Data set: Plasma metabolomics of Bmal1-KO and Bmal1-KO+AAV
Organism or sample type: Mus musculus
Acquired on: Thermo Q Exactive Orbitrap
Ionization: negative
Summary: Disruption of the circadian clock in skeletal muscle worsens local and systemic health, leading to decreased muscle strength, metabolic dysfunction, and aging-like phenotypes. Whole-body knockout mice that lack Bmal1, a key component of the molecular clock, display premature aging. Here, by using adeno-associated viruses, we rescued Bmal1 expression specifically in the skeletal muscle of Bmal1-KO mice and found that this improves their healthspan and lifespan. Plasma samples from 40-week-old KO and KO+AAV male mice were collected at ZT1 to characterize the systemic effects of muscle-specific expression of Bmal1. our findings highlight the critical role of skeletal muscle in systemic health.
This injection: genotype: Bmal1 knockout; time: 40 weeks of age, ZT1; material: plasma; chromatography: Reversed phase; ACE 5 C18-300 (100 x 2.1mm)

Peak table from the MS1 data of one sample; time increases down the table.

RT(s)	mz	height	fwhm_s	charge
694	878.364	3.3e5	3	-
694	118.066	2.6e5	3	-
694	143.069	1.6e5	3	-
694	916.372	4.7e5	2	1
694	130.066	1.9e5	3	-
694	187.060	1.6e5	2	-
695	955.382	2.7e5	1	1
695	645.232	1.5e5	2	-
695	349.139	1.1e5	2	-
695	388.112	1.0e5	2	-
695	186.056	9.1e5	3	-
695	87.008	3.1e5	102	-
695	361.093	2.5e5	4	-
695	339.111	1.9e5	2	-
695	100.003	1.2e5	1	-
696	334.118	1.2e5	3	-
696	399.122	1.1e5	2	-
696	92.007	1.0e5	84	-
696	348.085	1.4e5	3	-
696	658.236	1.3e5	2	1
696	433.092	1.2e5	2	-
696	400.099	4.7e5	3	-
696	250.144	1.0e5	3	-
696	213.150	1.0e5	3	-
697	439.110	2.6e5	3	1
697	311.150	1.2e5	3	-
697	376.137	1.7e5	2	1
698	265.142	1.9e5	3	1
698	387.286	1.1e5	3	1
698	325.165	1.0e5	4	1
699	249.113	1.2e5	3	1
699	211.134	1.5e5	8	1
700	141.050	1.1e5	62	-
700	289.105	2.7e5	3	1
700	227.129	1.4e5	3	1
700	357.093	1.1e5	3	1
700	241.144	4.8e5	3	1
701	221.118	4.7e5	3	1
701	247.058	2.4e5	3	1
701	179.071	7.4e5	4	1
702	158.978	4.2e5	89	-
702	269.137	1.2e5	3	-
702	516.273	1.0e5	3	1
703	185.118	1.4e5	5	1
704	540.273	1.6e5	2	1
704	325.165	1.0e5	3	1
704	253.181	1.2e5	3	1
705	281.139	1.1e5	3	1
705	113.989	1.3e5	90	-
705	265.143	1.2e5	4	1
706	604.325	3.0e5	3	1
706	251.092	6.1e5	3	1
706	207.102	5.2e5	3	1
706	628.325	2.9e5	3	1
706	229.181	1.3e5	3	1
707	255.160	2.8e5	4	1
707	241.181	1.3e5	3	1
707	255.027	2.6e5	4	1
707	187.040	2.4e5	4	1
707	309.170	4.9e5	3	1
707	253.144	4.3e5	3	1
707	272.017	1.0e5	4	1
708	516.273	1.3e5	3	1
708	177.165	1.2e5	3	1
708	298.184	3.3e5	3	1
708	227.129	1.3e5	3	1
708	193.035	1.1e5	229	-
709	540.273	1.6e5	3	1
709	223.134	1.5e5	3	1
709	584.356	1.6e5	4	1
709	580.325	1.2e5	3	1
710	275.132	1.1e5	4	1
712	628.325	4.6e5	3	1
712	180.973	3.5e5	82	-
712	267.160	1.6e5	4	1
712	445.296	4.2e5	3	1
713	223.061	1.3e5	3	1
713	207.102	7.0e5	3	1
714	215.165	1.2e5	5	1
714	252.160	2.7e5	4	1
714	193.087	4.6e5	3	1
714	99.008	2.0e5	3	1
714	286.129	5.5e5	3	1
714	242.943	1.5e5	79	1
714	354.117	1.1e5	3	1
715	253.144	4.6e5	3	1
715	227.129	3.1e5	3	1
716	187.134	3.8e5	4	1
716	209.045	1.9e5	3	1
716	311.186	1.5e5	5	1
716	376.225	5.1e5	3	1
717	102.956	1.6e5	79	-
717	473.269	1.6e5	3	1
718	248.960	3.1e5	82	-
718	287.222	1.0e5	3	1
719	313.165	2.5e5	3	1
719	311.222	1.6e5	3	1
719	325.165	2.1e5	3	1
719	249.076	2.2e5	3	1
721	239.165	1.5e5	3	1
